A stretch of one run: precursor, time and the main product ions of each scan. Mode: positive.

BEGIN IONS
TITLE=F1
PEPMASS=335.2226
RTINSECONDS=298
335.222 100
207.104 24
307.142 23
233.069 21
333.168 19
151.042 18
212.977 16
244.994 16
325.054 16
276.953 15
232.165 15
250.255 15
280.255 14
299.190 14
298.272 14
316.302 14
272.931 12
151.094 11
293.173 11
317.304 9
98.983 4
299.290 4
END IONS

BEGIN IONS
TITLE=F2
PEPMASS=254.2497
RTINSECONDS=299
237.226 100
242.096 54
150.105 48
222.198 47
129.090 43
235.170 41
119.081 40
191.170 38
240.088 38
254.250 38
163.069 37
220.100 36
170.010 33
252.264 32
239.207 28
149.100 24
186.157 17
251.740 12
239.182 9
163.165 7
END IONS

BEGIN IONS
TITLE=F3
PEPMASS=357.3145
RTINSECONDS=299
255.251 100
297.119 48
136.074 48
235.216 43
254.252 43
298.956 43
355.203 43
321.208 42
280.195 41
357.318 41
267.999 40
293.221 40
277.016 37
299.128 36
227.144 35
229.200 35
167.103 33
183.131 32
219.086 32
328.911 32
355.271 31
249.226 31
296.166 28
218.132 27
274.785 27
337.242 27
195.910 26
300.138 26
END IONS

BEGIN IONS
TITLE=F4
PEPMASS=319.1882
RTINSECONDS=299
274.135 100
259.169 97
239.296 95
97.962 85
229.770 79
240.149 77
128.059 75
258.238 74
154.061 72
204.102 66
278.057 66
317.294 66
203.117 59
269.023 59
281.259 59
299.273 59
192.220 52
317.173 52
109.060 49
260.176 49
317.230 46
226.973 36
255.740 34
240.239 26
283.174 25
283.690 23
238.079 8
END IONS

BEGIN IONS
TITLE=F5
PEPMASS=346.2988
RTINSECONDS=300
346.296 100
227.200 42
344.281 28
311.212 24
228.206 21
315.082 20
241.230 19
229.203 19
156.068 18
303.155 17
224.053 16
273.908 14
299.039 13
247.120 13
255.228 13
196.116 13
308.186 12
314.768 12
331.193 11
154.090 11
339.116 10
344.192 10
327.188 8
309.200 5
254.243 5
END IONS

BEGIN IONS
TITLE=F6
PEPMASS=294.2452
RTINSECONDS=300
160.132 100
142.123 60
133.100 43
139.104 42
205.076 41
240.100 40
292.237 37
237.060 36
209.122 35
143.129 34
107.047 33
292.002 32
281.072 31
234.902 30
167.155 29
235.092 29
275.166 29
232.020 29
294.249 29
125.097 28
157.986 28
248.231 28
257.120 28
277.132 28
215.916 27
275.204 26
232.053 25
183.097 24
END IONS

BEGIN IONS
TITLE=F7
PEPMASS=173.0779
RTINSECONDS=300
173.074 100
153.037 39
140.103 34
171.138 32
100.987 29
82.893 26
130.007 26
171.068 23
153.087 22
146.114 9
END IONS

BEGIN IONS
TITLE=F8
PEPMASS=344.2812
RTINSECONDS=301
344.278 100
227.198 41
240.223 39
167.142 28
227.060 28
297.136 28
303.165 28
90.053 27
222.181 26
263.729 26
327.181 26
247.095 25
292.172 24
163.071 23
308.161 23
130.071 22
291.088 22
228.196 21
273.059 19
195.131 19
158.960 17
162.013 17
295.077 15
191.035 15
225.058 15
282.274 6
END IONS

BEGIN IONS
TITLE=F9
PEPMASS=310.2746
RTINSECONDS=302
291.197 100
238.029 91
135.036 88
175.991 85
266.957 85
294.189 81
155.102 73
252.957 73
249.148 72
162.863 70
293.215 70
94.063 69
257.212 67
204.079 66
281.152 66
218.930 64
206.020 63
276.200 60
185.119 58
271.286 57
274.195 55
275.192 55
255.101 54
305.147 48
166.892 45
201.071 43
290.077 37
308.266 22
END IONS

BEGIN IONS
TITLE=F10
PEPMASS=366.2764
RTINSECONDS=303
366.272 100
157.079 81
110.072 77
347.119 74
121.041 70
280.145 70
164.949 67
331.975 66
348.284 64
348.250 60
123.042 59
125.099 59
120.078 56
182.083 55
247.176 51
322.275 51
362.206 51
349.191 49
326.195 48
199.140 44
322.186 44
349.265 44
350.244 42
89.889 36
246.113 36
238.948 34
277.079 34
349.380 22
END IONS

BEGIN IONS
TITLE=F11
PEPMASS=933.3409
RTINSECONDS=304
933.329 100
787.473 56
537.039 50
907.508 48
592.055 46
650.322 46
614.474 43
784.945 42
270.193 40
388.174 40
430.954 39
284.112 38
408.223 38
931.300 38
904.861 37
275.980 36
226.113 35
348.184 35
506.191 35
600.262 35
930.165 35
367.173 34
549.339 34
484.193 34
491.118 34
878.259 34
611.331 33
712.103 33
END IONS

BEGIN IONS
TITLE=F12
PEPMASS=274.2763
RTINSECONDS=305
256.264 100
274.278 70
226.253 39
173.067 37
247.148 37
211.998 35
184.200 32
160.137 28
205.989 27
245.973 27
221.235 27
209.191 26
221.194 26
212.973 25
254.247 25
239.201 24
257.037 24
257.263 24
272.198 24
227.255 23
173.130 22
257.241 20
209.111 18
177.944 16
257.759 9
169.116 7
END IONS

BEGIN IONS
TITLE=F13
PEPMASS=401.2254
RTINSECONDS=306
401.220 100
216.098 55
339.188 50
260.119 46
356.296 46
398.678 44
379.674 43
326.937 42
285.994 37
291.204 37
304.095 37
207.144 36
388.853 36
212.045 35
399.282 35
337.202 33
399.240 32
385.251 31
206.037 30
298.289 30
365.242 30
218.009 29
381.223 28
310.784 26
358.041 26
341.131 25
162.056 24
205.050 24
END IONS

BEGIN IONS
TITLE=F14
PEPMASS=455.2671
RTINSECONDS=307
455.264 100
169.085 21
162.071 19
122.101 18
321.226 18
363.104 16
453.232 16
439.252 16
130.116 15
217.108 15
133.098 14
225.106 14
244.098 13
368.307 13
375.213 13
395.043 13
425.305 13
420.272 13
128.889 13
323.101 13
340.070 12
281.142 12
339.226 12
345.201 12
199.118 11
375.255 11
395.118 11
399.294 11
END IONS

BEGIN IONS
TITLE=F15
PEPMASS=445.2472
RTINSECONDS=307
274.139 100
307.266 89
445.246 73
110.932 72
240.927 71
337.656 71
442.210 69
335.268 64
213.109 61
413.220 61
162.046 60
442.339 59
263.141 57
290.850 53
313.202 53
340.327 53
401.791 51
434.253 49
405.149 48
425.252 48
308.270 47
217.014 45
277.142 43
400.062 43
412.221 43
384.190 41
443.361 41
443.244 40
END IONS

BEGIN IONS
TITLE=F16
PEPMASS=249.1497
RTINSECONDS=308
203.069 100
132.058 90
215.180 84
101.139 77
189.052 77
172.089 74
153.121 65
229.104 65
247.088 63
243.225 11
END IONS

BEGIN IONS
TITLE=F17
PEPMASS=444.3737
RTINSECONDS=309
425.247 100
370.245 98
123.080 96
101.059 92
112.926 88
311.942 87
363.154 87
166.076 85
289.153 85
300.048 85
193.153 79
442.264 79
295.201 75
351.205 75
388.233 75
238.755 73
369.178 73
402.086 73
125.023 71
179.069 71
330.302 71
442.355 71
382.261 69
386.189 69
341.252 65
308.200 62
323.091 62
217.853 60
END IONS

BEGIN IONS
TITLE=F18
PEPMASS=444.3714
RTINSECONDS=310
367.093 100
317.208 92
342.323 88
189.017 85
435.710 85
209.044 83
425.247 82
173.101 77
263.015 77
411.401 77
442.357 77
249.223 73
423.182 73
177.159 70
298.176 70
360.251 68
275.204 67
420.178 67
421.852 67
442.226 67
250.154 63
290.155 63
418.239 63
174.058 62
174.145 62
407.298 62
404.104 58
325.258 53
END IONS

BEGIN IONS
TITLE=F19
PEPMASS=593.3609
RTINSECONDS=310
591.348 100
291.244 97
371.000 85
393.221 83
103.078 78
265.140 78
345.219 77
559.370 77
590.289 77
221.102 75
361.237 74
383.722 74
537.117 74
481.665 72
494.241 72
305.140 68
575.554 68
227.121 66
572.359 66
321.194 63
327.678 63
525.275 62
183.121 57
265.098 57
307.177 57
110.846 55
576.380 55
590.362 55
END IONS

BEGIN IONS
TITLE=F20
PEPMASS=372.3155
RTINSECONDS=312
372.311 100
253.216 36
313.215 28
254.250 19
210.004 12
185.027 10
92.066 10
152.187 9
231.193 9
194.120 8
329.081 8
344.233 8
163.147 8
149.129 8
254.218 8
161.138 7
187.076 7
370.165 7
272.146 7
341.197 7
148.117 7
214.984 6
285.994 6
168.966 6
273.250 6
314.225 6
356.149 6
370.230 6
END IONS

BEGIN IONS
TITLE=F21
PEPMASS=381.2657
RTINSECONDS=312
381.262 100
216.165 17
241.162 16
316.776 16
149.085 15
379.204 15
361.237 15
189.025 13
351.687 13
138.024 13
335.159 12
267.146 12
267.097 11
365.265 11
319.186 10
364.220 8
379.159 8
375.706 7
266.103 5
110.068 4
320.086 3
END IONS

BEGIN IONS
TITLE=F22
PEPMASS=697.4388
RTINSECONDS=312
509.309 100
695.673 59
694.713 56
553.226 53
666.513 51
281.172 50
384.907 49
695.248 49
695.421 46
335.177 44
510.317 44
209.134 43
641.204 42
366.258 40
661.396 40
185.856 39
350.993 39
411.260 38
438.085 38
345.179 37
465.177 37
510.660 36
683.367 36
290.203 35
611.213 35
615.427 35
336.118 34
533.305 34
END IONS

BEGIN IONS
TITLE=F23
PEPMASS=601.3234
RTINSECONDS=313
599.362 100
598.326 65
149.082 62
126.100 60
279.160 60
540.175 50
413.227 47
585.324 47
597.345 46
495.228 45
235.140 44
599.280 44
154.093 42
303.079 42
199.157 40
389.179 40
133.086 39
247.088 38
225.112 37
226.922 36
478.974 36
581.311 36
490.836 35
437.219 34
554.256 34
564.338 34
593.994 33
251.130 32
END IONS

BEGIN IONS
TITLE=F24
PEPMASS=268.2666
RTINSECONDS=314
238.259 100
177.003 98
154.031 78
187.948 74
135.114 72
250.107 71
223.134 67
240.270 66
181.048 59
250.255 38
135.096 36
251.096 21
224.149 14
END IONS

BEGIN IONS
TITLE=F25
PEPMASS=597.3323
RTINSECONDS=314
597.326 100
595.342 56
594.326 26
399.151 23
479.893 18
141.068 17
580.913 17
295.228 16
379.182 16
453.212 16
581.387 16
194.020 16
277.102 16
445.186 15
271.149 15
286.118 15
357.010 15
391.896 14
511.619 14
193.134 13
212.166 13
355.203 13
594.391 13
328.183 13
313.170 12
501.314 12
507.271 12
398.403 12
END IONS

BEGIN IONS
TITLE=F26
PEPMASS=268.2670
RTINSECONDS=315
268.265 100
239.257 8
111.972 8
171.151 7
100.971 7
209.079 7
250.970 7
132.094 7
117.141 6
127.070 6
253.226 6
209.113 5
250.248 5
94.980 5
97.106 5
221.034 4
238.247 4
END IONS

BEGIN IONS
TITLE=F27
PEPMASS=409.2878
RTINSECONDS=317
409.282 100
359.730 14
406.777 12
209.050 12
354.259 11
348.165 11
152.027 10
154.944 10
340.213 10
391.299 10
257.050 10
273.102 10
311.142 10
175.113 9
251.159 9
363.275 9
237.226 9
255.123 9
407.234 9
321.116 9
407.186 9
223.151 9
314.312 8
268.250 8
319.086 8
360.213 8
361.313 8
407.335 8
END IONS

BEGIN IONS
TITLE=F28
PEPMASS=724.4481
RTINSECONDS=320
437.194 100
438.195 35
439.199 23
613.532 21
413.713 15
273.181 15
495.899 14
168.108 14
174.105 14
694.393 13
427.240 13
664.214 13
411.159 12
221.087 12
439.229 12
319.161 12
303.120 11
630.146 11
305.182 11
621.186 11
705.394 11
435.286 10
499.133 10
701.364 10
722.462 10
191.046 10
298.045 10
393.300 10
END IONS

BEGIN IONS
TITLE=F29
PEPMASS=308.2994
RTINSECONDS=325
266.209 100
291.194 97
143.087 88
248.169 85
249.151 85
206.074 83
247.030 81
131.083 80
134.096 76
230.038 76
258.865 75
276.278 75
175.110 71
292.196 71
221.022 68
228.099 68
134.998 66
153.094 64
245.196 64
149.092 61
303.048 58
267.205 56
289.183 54
275.042 53
273.187 49
264.114 46
306.271 27
302.231 19
END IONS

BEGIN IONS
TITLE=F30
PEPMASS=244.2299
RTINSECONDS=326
244.226 100
227.207 59
165.169 51
79.872 50
197.206 43
242.276 40
183.169 38
209.188 38
226.212 37
114.957 33
180.056 32
203.165 22
201.956 21
202.258 17
END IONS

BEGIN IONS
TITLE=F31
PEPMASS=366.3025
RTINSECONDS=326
366.298 100
328.305 20
289.170 15
183.056 14
334.133 14
343.174 11
161.128 11
201.167 11
251.137 11
361.680 11
296.135 10
364.328 10
195.050 9
346.663 9
278.220 9
328.738 9
363.321 9
207.047 8
327.199 7
339.215 7
247.048 7
313.220 7
263.215 6
249.230 5
255.836 5
193.054 5
346.189 2
END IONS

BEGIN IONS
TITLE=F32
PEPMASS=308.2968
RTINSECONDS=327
173.091 100
308.296 92
132.999 85
262.986 82
189.017 80
247.095 80
249.050 80
279.143 78
266.208 77
267.960 77
121.061 75
255.133 75
293.207 75
193.121 73
157.014 67
291.170 63
121.022 62
170.018 60
233.073 60
277.029 57
181.058 53
262.219 45
100.869 42
132.000 40
306.337 37
260.854 22
215.935 8
END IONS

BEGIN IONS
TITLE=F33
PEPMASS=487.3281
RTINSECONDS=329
487.321 100
355.196 33
230.896 31
429.304 26
311.198 25
380.711 25
305.033 25
267.172 23
395.284 23
326.991 23
187.134 22
331.189 22
468.290 22
217.082 21
299.225 21
485.292 20
397.150 19
471.807 19
175.155 19
278.263 19
467.348 18
469.314 18
172.097 17
353.252 17
460.349 17
485.188 17
111.081 17
325.154 17
END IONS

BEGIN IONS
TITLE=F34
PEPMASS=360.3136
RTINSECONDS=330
360.309 100
355.181 16
268.012 15
293.194 15
114.089 15
239.152 14
308.291 14
318.202 14
282.157 14
132.104 13
124.073 13
358.289 13
213.028 12
246.801 12
256.241 12
122.108 12
213.124 12
255.232 12
158.208 11
207.098 11
236.032 11
251.083 11
342.303 11
186.117 10
196.097 10
232.077 10
271.024 10
306.937 10
END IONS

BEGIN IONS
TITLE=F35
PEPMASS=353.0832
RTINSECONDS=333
311.127 100
351.285 40
351.218 39
276.228 27
142.119 26
312.123 25
147.003 22
288.875 20
313.293 20
135.112 18
269.121 18
331.196 18
312.195 16
313.114 16
294.210 14
305.098 14
324.706 13
331.308 9
314.009 7
86.975 5
262.863 5
330.657 4
97.068 3
END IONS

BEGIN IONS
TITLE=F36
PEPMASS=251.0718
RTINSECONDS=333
207.032 100
232.076 100
133.096 92
160.906 82
191.102 82
249.113 78
END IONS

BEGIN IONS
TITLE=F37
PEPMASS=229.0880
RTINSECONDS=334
229.087 100
151.038 18
166.114 9
105.033 9
152.039 9
203.168 8
97.098 8
113.964 7
152.956 7
182.112 7
198.117 7
189.967 6
106.032 6
147.118 6
197.104 6
227.140 6
216.944 5
195.980 4
195.874 4
173.982 3
186.955 2
127.924 1
END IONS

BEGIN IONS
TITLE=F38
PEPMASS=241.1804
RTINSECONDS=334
241.177 100
115.055 18
199.219 18
150.134 17
100.012 17
177.114 15
143.072 15
133.086 13
179.138 12
139.050 11
END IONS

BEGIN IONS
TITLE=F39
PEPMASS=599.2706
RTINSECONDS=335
599.263 100
338.273 67
337.277 50
311.124 32
107.049 24
283.154 24
327.116 23
581.318 23
311.180 22
584.314 20
547.351 20
109.099 20
443.156 19
317.162 19
399.242 19
455.277 19
154.929 18
508.145 18
535.159 18
576.117 18
581.359 18
125.095 17
143.082 17
535.329 17
546.125 17
545.377 16
597.310 16
278.210 16
END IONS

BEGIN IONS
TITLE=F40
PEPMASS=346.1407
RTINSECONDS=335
323.119 100
261.172 64
284.136 60
185.049 55
209.159 55
113.057 51
154.931 46
199.131 46
157.084 44
165.021 44
279.885 41
284.257 39
123.113 38
341.131 38
344.299 37
217.084 36
305.106 36
344.122 34
187.114 30
337.985 30
260.722 29
93.037 6
END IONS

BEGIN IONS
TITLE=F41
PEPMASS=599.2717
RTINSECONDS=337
337.276 100
573.684 80
414.280 75
597.358 68
413.209 64
579.370 62
343.110 59
129.072 58
471.266 55
283.147 54
227.126 53
338.274 53
383.195 53
435.058 53
273.148 52
425.243 52
102.008 51
298.162 51
392.673 51
438.351 51
332.309 49
369.216 48
142.942 47
145.045 47
267.094 46
561.301 46
371.257 44
235.115 42
END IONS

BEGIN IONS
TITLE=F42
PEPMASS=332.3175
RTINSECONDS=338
296.291 100
89.094 66
189.164 66
305.161 62
315.244 59
314.305 57
195.095 56
227.141 53
332.320 53
164.115 52
209.162 52
186.165 49
151.106 48
122.951 45
313.152 45
314.376 44
201.133 43
330.210 41
149.126 38
227.060 38
314.175 38
223.062 36
130.964 33
307.906 32
313.198 27
302.054 26
315.834 24
231.165 22
END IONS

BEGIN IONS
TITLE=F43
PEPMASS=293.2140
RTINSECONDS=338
160.132 100
154.051 25
167.072 25
161.065 24
251.071 24
124.113 23
258.174 23
134.841 22
155.060 22
75.109 21
162.140 21
273.217 20
109.029 18
150.044 17
239.145 16
291.194 16
137.092 16
163.147 16
275.072 15
277.211 15
161.136 11
274.188 11
164.069 6
159.875 5
119.009 2
END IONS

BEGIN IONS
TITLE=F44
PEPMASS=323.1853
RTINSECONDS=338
304.192 100
301.090 96
321.148 93
107.088 80
321.252 80
321.205 75
294.971 71
136.920 70
195.170 70
135.059 64
307.226 57
295.204 54
305.112 48
320.050 48
258.763 41
107.111 36
END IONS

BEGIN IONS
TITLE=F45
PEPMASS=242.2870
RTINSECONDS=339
242.286 100
197.194 32
183.105 31
183.126 30
134.103 26
166.918 26
127.056 25
240.230 25
171.023 20
217.924 14
134.119 10
204.173 10
END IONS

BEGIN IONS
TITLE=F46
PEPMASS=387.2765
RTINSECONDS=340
387.271 100
286.098 10
325.061 10
273.128 9
327.304 8
371.295 7
385.229 7
255.228 7
282.267 7
385.327 7
154.941 7
201.150 7
296.875 7
136.922 6
314.210 6
371.234 6
372.277 6
381.145 6
199.070 6
319.193 6
227.132 6
323.129 6
348.191 6
279.226 5
305.111 5
340.180 5
364.144 5
326.302 5
END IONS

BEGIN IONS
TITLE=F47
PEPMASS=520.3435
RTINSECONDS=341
520.339 100
184.089 49
184.071 48
98.983 41
359.175 39
174.955 39
342.927 35
448.319 35
480.487 35
517.384 33
517.876 33
388.084 33
109.097 32
146.070 29
181.085 29
397.126 29
485.292 29
517.314 29
518.289 29
444.363 28
459.278 28
485.328 28
201.936 27
337.268 27
301.135 26
518.189 26
518.354 26
267.898 25
END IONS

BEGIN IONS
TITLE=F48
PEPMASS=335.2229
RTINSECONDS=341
304.150 100
137.071 98
151.096 98
210.081 96
246.219 96
273.220 94
330.957 94
219.139 91
290.169 89
295.324 89
215.101 85
291.125 83
333.196 72
274.182 70
263.241 68
293.214 68
333.314 68
293.177 64
231.986 60
289.261 60
273.256 32
END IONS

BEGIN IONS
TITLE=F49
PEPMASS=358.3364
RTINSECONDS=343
322.315 100
315.301 61
316.139 52
114.056 46
231.099 42
323.302 37
247.195 37
209.162 35
237.177 34
113.065 33
243.187 32
342.246 32
340.310 30
323.255 29
339.145 29
341.127 28
132.905 28
299.228 28
119.081 27
239.121 27
293.211 27
299.018 26
316.305 24
133.102 24
295.180 24
340.257 24
191.096 21
317.208 20
END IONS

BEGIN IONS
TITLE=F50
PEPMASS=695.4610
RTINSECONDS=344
227.204 100
224.134 86
671.367 86
693.433 86
608.216 81
343.125 78
536.666 78
289.136 77
434.962 75
668.416 74
679.399 72
391.117 71
423.215 69
469.320 69
260.147 68
505.346 66
147.118 63
262.041 63
379.240 63
395.208 63
692.250 63
243.135 61
323.251 61
351.213 61
404.160 61
461.058 61
657.405 61
683.586 61
END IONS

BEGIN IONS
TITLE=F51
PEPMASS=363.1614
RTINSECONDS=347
363.159 100
232.071 33
323.720 28
331.200 23
361.232 23
209.082 22
133.105 21
269.219 19
267.146 19
118.082 18
136.918 18
305.220 18
344.321 18
361.188 17
360.349 16
263.096 16
305.102 16
217.011 15
303.187 15
261.227 13
315.216 12
307.268 11
359.133 9
305.185 6
133.070 3
336.058 2
END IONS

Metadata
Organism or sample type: Homo sapiens
Acquired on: maXis
Preparation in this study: Moist swabs (50% ethanol), extracted in ethanol-water (1:1); reverse-phase C18 LC, ESI positive, Bruker maXis Impact MS/MS.
Study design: Skin swabs from many body sites of two healthy volunteers were analysed by LC-MS/MS to map the molecular composition of the skin surface in 3D. Beauty products used by the subjects and blanks are also included.
Method: electrospray ionization (positive), C18 reverse phase, maXis Impact
Clinical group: healthy
Material: skin swab
Extract: ethanol-water (1:1)
Dataset: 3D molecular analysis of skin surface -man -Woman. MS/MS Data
